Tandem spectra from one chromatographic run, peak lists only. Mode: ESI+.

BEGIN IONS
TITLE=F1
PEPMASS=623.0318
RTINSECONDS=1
125.9916 5
245.9370 4
267.9415 3
269.9358 7
287.9474 5
289.9440 6
290.9291 4
291.9393 5
309.9522 3
311.9467 3
329.9570 4
331.9529 15
333.9495 5
349.9629 3
351.9605 8
352.9472 3
353.9554 5
371.9706 3
373.9635 3
391.9741 3
393.9708 27
395.9669 4
411.9815 4
413.9763 17
415.9711 13
455.9873 22
457.9809 5
475.9924 21
476.9969 4
477.9888 40
478.9878 4
540.0056 100
541.0074 10
558.0168 34
559.0198 6
623.0326 86
END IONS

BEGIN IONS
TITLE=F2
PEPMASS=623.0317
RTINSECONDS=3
289.9440 7
331.9524 7
351.9593 6
373.9634 4
393.9701 17
395.9659 4
413.9762 12
415.9724 9
455.9870 13
457.9880 5
475.9921 13
477.9898 27
478.9863 5
540.0054 75
541.0081 11
558.0161 30
559.0200 4
623.0323 100
END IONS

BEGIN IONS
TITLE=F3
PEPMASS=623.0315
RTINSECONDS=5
287.9466 4
289.9432 5
290.9282 4
329.9579 4
331.9540 9
351.9575 5
393.9708 21
413.9757 9
415.9712 11
455.9872 15
457.9818 7
475.9919 18
477.9895 37
540.0067 83
541.0093 12
558.0173 27
623.0314 100
END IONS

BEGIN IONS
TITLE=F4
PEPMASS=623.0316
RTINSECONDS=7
125.9919 5
289.9445 4
331.9536 10
351.9617 5
391.9698 4
393.9707 14
413.9778 10
415.9722 12
455.9870 13
457.9837 7
475.9932 17
477.9888 32
540.0056 85
541.0087 11
558.0168 29
623.0323 100
END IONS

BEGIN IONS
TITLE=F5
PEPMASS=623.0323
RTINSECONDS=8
125.9919 5
289.9448 5
331.9541 8
351.9613 6
353.9581 4
393.9705 16
413.9767 10
415.9732 9
455.9877 15
457.9821 5
475.9942 20
477.9900 26
478.9857 4
540.0048 79
541.0101 11
558.0150 27
623.0321 100
END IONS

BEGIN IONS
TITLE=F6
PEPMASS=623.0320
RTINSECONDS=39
245.9374 4
289.9441 5
329.9591 4
331.9542 9
333.9490 6
351.9589 6
353.9543 4
393.9706 16
395.9659 5
413.9757 13
415.9736 10
455.9870 19
457.9854 4
475.9922 19
477.9876 27
478.9900 4
540.0059 86
541.0091 14
558.0169 24
623.0319 100
END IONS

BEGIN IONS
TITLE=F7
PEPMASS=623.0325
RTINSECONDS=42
289.9444 4
331.9542 8
351.9624 6
393.9690 16
395.9681 4
413.9764 12
415.9767 11
455.9884 18
457.9837 7
475.9937 18
477.9895 27
540.0058 74
541.0091 9
558.0162 25
623.0332 100
END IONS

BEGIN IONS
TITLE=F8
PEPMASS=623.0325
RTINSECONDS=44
289.9442 4
329.9597 4
331.9523 10
351.9593 6
393.9712 16
395.9644 4
413.9760 8
415.9736 9
455.9858 15
457.9848 5
475.9947 17
477.9885 27
540.0059 80
541.0059 9
558.0167 24
623.0318 100
END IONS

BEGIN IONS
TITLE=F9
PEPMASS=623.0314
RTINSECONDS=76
125.9913 4
289.9420 5
290.9272 5
331.9522 7
351.9593 6
353.9566 5
393.9707 13
413.9783 11
415.9734 11
455.9867 14
457.9845 5
475.9931 19
477.9890 30
540.0057 74
541.0063 8
558.0160 27
623.0311 100
END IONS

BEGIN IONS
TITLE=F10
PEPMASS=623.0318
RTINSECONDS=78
289.9436 4
291.9389 4
331.9532 6
351.9625 6
353.9569 3
393.9727 19
395.9636 5
413.9768 11
415.9727 10
455.9872 13
457.9823 6
475.9944 14
477.9895 26
478.9892 4
540.0071 79
541.0094 8
558.0157 23
623.0323 100
END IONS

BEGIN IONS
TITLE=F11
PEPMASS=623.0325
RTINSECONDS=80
269.9373 4
289.9420 5
291.9369 4
329.9587 4
331.9537 9
333.9486 4
351.9631 6
353.9536 4
393.9696 19
395.9675 4
413.9765 11
415.9720 12
455.9875 14
457.9821 6
475.9932 17
477.9895 32
478.9884 4
540.0064 87
541.0087 9
558.0168 28
623.0320 100
END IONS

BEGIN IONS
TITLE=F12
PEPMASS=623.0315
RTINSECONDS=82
289.9425 5
331.9531 9
351.9606 7
353.9565 5
393.9704 13
413.9735 10
415.9699 11
455.9891 15
475.9935 17
477.9900 29
540.0058 77
541.0090 12
558.0136 31
623.0320 100
END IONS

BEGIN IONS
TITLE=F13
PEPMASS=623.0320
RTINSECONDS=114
287.9492 4
289.9418 5
290.9277 4
291.9382 4
329.9611 5
331.9545 11
351.9602 9
373.9644 4
393.9703 19
413.9757 13
415.9738 11
455.9860 22
457.9812 6
475.9920 20
477.9899 36
478.9900 4
540.0060 88
541.0044 10
558.0162 29
559.0193 5
623.0315 100
END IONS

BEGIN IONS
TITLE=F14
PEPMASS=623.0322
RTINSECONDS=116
269.9357 5
287.9486 5
331.9521 10
333.9481 4
349.9668 4
351.9635 5
353.9566 4
393.9711 16
413.9774 12
415.9737 11
455.9875 13
457.9836 5
475.9937 16
477.9906 31
478.9841 4
540.0063 85
541.0092 11
558.0156 30
559.0174 4
623.0320 100
END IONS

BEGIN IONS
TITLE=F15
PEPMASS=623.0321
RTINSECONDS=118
269.9367 4
289.9430 6
331.9537 8
333.9493 5
351.9592 7
353.9554 4
393.9696 18
413.9767 10
415.9715 11
455.9860 13
457.9829 5
475.9921 21
477.9901 29
478.9884 4
540.0056 75
541.0090 9
558.0165 26
559.0196 4
623.0318 100
END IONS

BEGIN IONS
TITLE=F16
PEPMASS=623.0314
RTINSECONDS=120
125.9911 3
269.9381 3
287.9512 5
289.9410 4
290.9306 3
329.9565 5
331.9536 8
351.9610 7
353.9570 4
373.9642 4
393.9721 17
395.9688 4
413.9775 11
415.9735 11
455.9882 16
457.9831 3
475.9931 18
477.9895 30
478.9870 5
540.0069 78
541.0097 10
558.0170 26
559.0168 5
623.0313 100
END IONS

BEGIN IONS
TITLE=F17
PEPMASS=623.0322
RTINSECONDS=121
287.9480 4
289.9454 5
331.9546 8
351.9610 5
353.9594 4
393.9709 16
395.9692 4
413.9760 14
415.9723 12
455.9879 17
457.9828 7
475.9929 16
477.9896 34
478.9879 4
540.0058 94
541.0096 9
558.0167 27
623.0343 100
END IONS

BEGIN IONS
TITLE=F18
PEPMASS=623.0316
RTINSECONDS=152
289.9444 4
331.9546 7
351.9596 5
391.9747 4
393.9710 16
413.9768 12
415.9718 12
455.9872 13
457.9807 5
475.9937 18
477.9874 31
540.0056 80
541.0110 12
558.0166 25
623.0319 100
END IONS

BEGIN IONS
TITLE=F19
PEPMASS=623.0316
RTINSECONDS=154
269.9402 3
289.9428 4
331.9531 8
351.9602 7
353.9562 4
393.9719 13
413.9765 13
415.9706 6
455.9886 12
457.9832 4
475.9933 14
477.9890 25
540.0052 70
541.0086 7
558.0171 24
559.0142 4
623.0320 100
END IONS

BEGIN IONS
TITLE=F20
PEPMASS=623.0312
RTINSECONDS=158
289.9436 4
331.9546 9
351.9593 7
353.9549 5
393.9695 16
413.9776 10
415.9720 13
455.9887 17
457.9839 7
475.9929 16
477.9893 29
540.0059 86
541.0083 8
558.0181 28
623.0318 100
END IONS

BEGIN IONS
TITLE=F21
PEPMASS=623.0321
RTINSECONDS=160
269.9372 4
289.9460 6
329.9572 3
331.9537 8
351.9589 5
393.9713 13
395.9637 5
413.9769 8
415.9756 7
455.9883 20
457.9828 4
475.9955 17
477.9895 30
540.0054 76
541.0084 12
558.0172 23
623.0321 100
END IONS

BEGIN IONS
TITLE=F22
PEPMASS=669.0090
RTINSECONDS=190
136.0401 2
137.0574 3
151.9671 5
153.9646 2
165.0623 3
169.9758 4
171.9744 9
177.0629 4
229.9473 3
231.9738 3
255.1176 2
274.0078 3
274.9991 7
276.0015 4
276.9968 4
305.0084 5
307.0079 2
309.0057 3
342.9886 2
345.0024 100
345.1284 3
346.0053 15
346.1310 2
347.0000 60
348.0059 8
348.9970 9
352.9846 3
354.9883 2
364.9908 6
366.9832 3
382.9969 4
403.0964 3
421.1114 11
422.1075 3
622.9750 2
667.1865 9
END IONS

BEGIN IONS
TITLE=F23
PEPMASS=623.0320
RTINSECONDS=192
289.9440 5
317.1358 17
327.1430 6
329.1591 9
331.9543 6
351.9574 7
373.9619 4
393.9712 21
413.9752 8
415.9737 12
455.9861 12
457.9812 4
475.9917 16
477.9901 27
540.0058 76
541.0126 11
558.0164 23
623.0325 100
END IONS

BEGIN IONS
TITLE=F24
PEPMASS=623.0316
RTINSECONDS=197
287.9481 4
289.9419 7
331.9525 8
351.9611 4
393.9694 14
413.9749 10
415.9728 13
455.9881 14
457.9817 5
475.9932 19
477.9908 27
478.9907 5
540.0056 82
541.0087 11
558.0150 27
559.0156 5
623.0311 100
END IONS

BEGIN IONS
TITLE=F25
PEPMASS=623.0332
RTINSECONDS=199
331.9553 8
365.1210 13
393.9705 14
413.9756 10
415.9713 11
455.9863 13
457.9820 4
475.9918 14
477.9902 30
478.9834 4
540.0062 88
541.0084 8
558.0164 26
559.0170 4
623.0327 100
END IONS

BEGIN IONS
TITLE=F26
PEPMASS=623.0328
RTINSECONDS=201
269.9373 4
287.9489 4
289.9445 5
290.9301 4
329.9593 4
331.9533 10
351.9618 9
353.9532 4
393.9706 18
413.9761 11
415.9720 9
455.9875 17
457.9828 5
475.9944 15
477.9900 28
478.9880 4
540.0071 80
541.0087 11
558.0163 26
559.0239 4
623.0320 100
END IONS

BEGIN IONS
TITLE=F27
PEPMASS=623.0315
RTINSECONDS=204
125.9913 4
289.9428 4
291.9401 4
331.9552 9
351.9600 8
353.9563 5
373.9669 4
393.9705 22
413.9774 12
415.9733 12
455.9872 16
457.9840 5
475.9924 17
477.9895 31
478.9887 5
540.0060 83
541.0099 9
558.0173 26
623.0324 100
END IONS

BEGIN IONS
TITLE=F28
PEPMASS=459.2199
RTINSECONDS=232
97.0640 9
99.0455 8
105.0680 3
109.0642 7
121.0603 5
123.0426 10
123.0830 8
137.0568 9
137.0970 6
139.0752 9
149.0600 4
152.1166 3
153.0926 5
169.0837 5
173.0766 3
177.0553 5
177.0869 4
179.0704 7
181.0830 13
191.1083 5
193.0858 4
197.0781 5
205.1158 4
207.0342 4
207.0660 100
208.0670 6
209.0768 4
223.1353 4
237.1065 5
255.1209 5
271.1224 3
283.1695 7
311.1453 4
329.1561 5
351.1890 4
417.1895 9
END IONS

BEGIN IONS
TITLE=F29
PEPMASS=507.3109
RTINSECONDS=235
95.0857 30
105.0704 56
107.0848 42
109.0655 29
119.0859 58
121.0647 34
131.0863 96
133.1016 67
135.0809 53
137.0578 33
142.0784 33
143.0855 100
145.1005 66
147.0826 50
156.0926 31
157.1022 99
159.0813 62
159.1172 35
161.0968 94
169.1000 37
171.0786 43
171.1170 57
173.1347 29
175.0763 51
175.1107 29
177.0920 86
185.0948 32
185.1320 38
187.1145 39
189.0908 78
189.1286 36
199.1490 68
215.1446 31
217.1594 34
227.1430 68
245.1543 62
END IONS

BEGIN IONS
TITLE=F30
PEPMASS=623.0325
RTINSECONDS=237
274.9361 3
289.9417 4
290.9295 3
331.9545 6
351.9608 6
353.9545 3
393.9719 13
413.9743 9
415.9733 9
455.9871 14
457.9877 4
475.9937 14
477.9903 25
540.0056 73
541.0096 9
558.0151 23
623.0321 100
END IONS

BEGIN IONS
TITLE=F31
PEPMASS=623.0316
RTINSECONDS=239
287.9475 5
289.9447 5
291.9377 4
331.9549 12
351.9594 5
393.9713 15
395.9676 4
413.9794 11
415.9725 12
455.9846 14
457.9798 5
475.9921 19
477.9889 32
540.0052 84
541.0110 10
558.0158 25
623.0303 100
END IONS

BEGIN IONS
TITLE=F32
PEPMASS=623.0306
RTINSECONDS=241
123.0801 4
289.9448 5
331.9551 11
351.9641 5
393.9702 20
395.9708 4
413.9784 11
415.9702 10
455.9865 14
457.9879 6
475.9930 20
477.9895 35
540.0046 89
541.0046 7
558.0177 31
623.0308 100
END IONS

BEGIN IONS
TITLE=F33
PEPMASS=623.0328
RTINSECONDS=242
269.9351 5
289.9447 4
331.9523 5
351.9594 6
393.9710 17
413.9786 12
415.9747 8
455.9882 14
457.9854 4
475.9916 16
477.9899 25
478.9889 4
540.0063 77
541.0082 8
558.0185 30
623.0322 100
END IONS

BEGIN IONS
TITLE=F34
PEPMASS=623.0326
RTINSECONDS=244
269.9398 4
289.9432 6
331.9520 9
351.9624 4
373.9622 4
393.9705 14
413.9780 9
415.9742 9
455.9870 14
457.9799 6
475.9946 13
477.9900 36
540.0062 79
541.0086 9
558.0175 26
559.0208 4
623.0311 100
END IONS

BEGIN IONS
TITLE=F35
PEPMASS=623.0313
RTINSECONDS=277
289.9472 5
290.9294 5
331.9560 8
351.9604 9
393.9725 16
413.9761 12
415.9725 10
455.9891 16
457.9798 4
475.9960 18
477.9911 29
478.9947 4
540.0064 88
541.0131 10
558.0150 35
623.0312 100
END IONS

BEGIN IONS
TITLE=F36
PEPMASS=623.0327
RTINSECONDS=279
331.9537 10
333.9456 5
351.9610 6
371.9675 4
393.9708 13
413.9769 9
415.9719 13
455.9830 12
457.9797 4
475.9903 20
477.9891 29
478.9862 4
540.0057 83
541.0078 9
558.0162 29
623.0322 100
END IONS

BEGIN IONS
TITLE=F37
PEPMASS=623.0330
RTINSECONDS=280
123.0417 4
223.0968 4
289.9463 6
331.9538 7
351.9603 6
353.9540 4
393.9716 18
413.9780 9
415.9745 9
455.9902 11
457.9862 5
475.9926 15
477.9889 30
478.9962 4
540.0075 84
541.0092 11
558.0131 24
559.0173 4
623.0332 100
END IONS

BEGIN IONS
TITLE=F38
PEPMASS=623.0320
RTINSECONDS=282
123.0427 5
125.9910 4
289.9446 4
291.9402 5
331.9558 9
351.9618 7
393.9678 11
413.9773 13
415.9730 9
455.9868 15
457.9859 5
475.9940 17
477.9904 34
478.9923 7
540.0060 82
541.0112 10
558.0185 28
623.0317 100
END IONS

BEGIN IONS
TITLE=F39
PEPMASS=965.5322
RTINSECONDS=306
113.0604 8
123.0416 7
199.1072 21
217.1354 18
223.1081 6
245.1275 9
253.1055 6
318.1746 6
320.1616 100
321.1671 17
334.1773 9
346.1764 68
347.1795 14
360.1929 47
361.1950 7
397.2429 14
445.2450 97
446.2498 20
457.2440 10
468.2825 16
502.2719 27
503.2702 9
539.3230 8
540.3225 10
542.2969 36
543.3046 16
587.3159 10
624.3686 36
625.3796 14
756.4285 16
757.4353 13
841.4726 13
842.4925 16
861.4647 8
863.4685 7
912.5191 17
END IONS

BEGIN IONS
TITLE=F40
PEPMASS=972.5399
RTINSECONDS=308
120.0815 5
199.1076 16
217.1325 7
223.1096 5
245.1289 9
261.1220 6
312.1931 5
318.1841 6
320.1613 100
321.1639 17
346.1768 54
347.1819 12
360.1930 38
361.1951 9
397.2464 18
398.2483 5
445.2450 76
446.2469 20
447.2553 5
457.2443 9
468.2823 7
502.2660 28
503.2702 8
539.3215 12
540.3206 5
542.2968 31
543.3012 12
601.3340 10
638.3876 38
639.3878 14
756.4290 12
841.4818 20
842.4905 10
861.4514 5
912.5208 8
913.5234 5
END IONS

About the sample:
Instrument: impact HD
Preparation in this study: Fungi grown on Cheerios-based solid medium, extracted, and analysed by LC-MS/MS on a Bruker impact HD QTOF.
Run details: material: fungal culture extract; run type: medium control; medium: Cheerios-based medium
Project: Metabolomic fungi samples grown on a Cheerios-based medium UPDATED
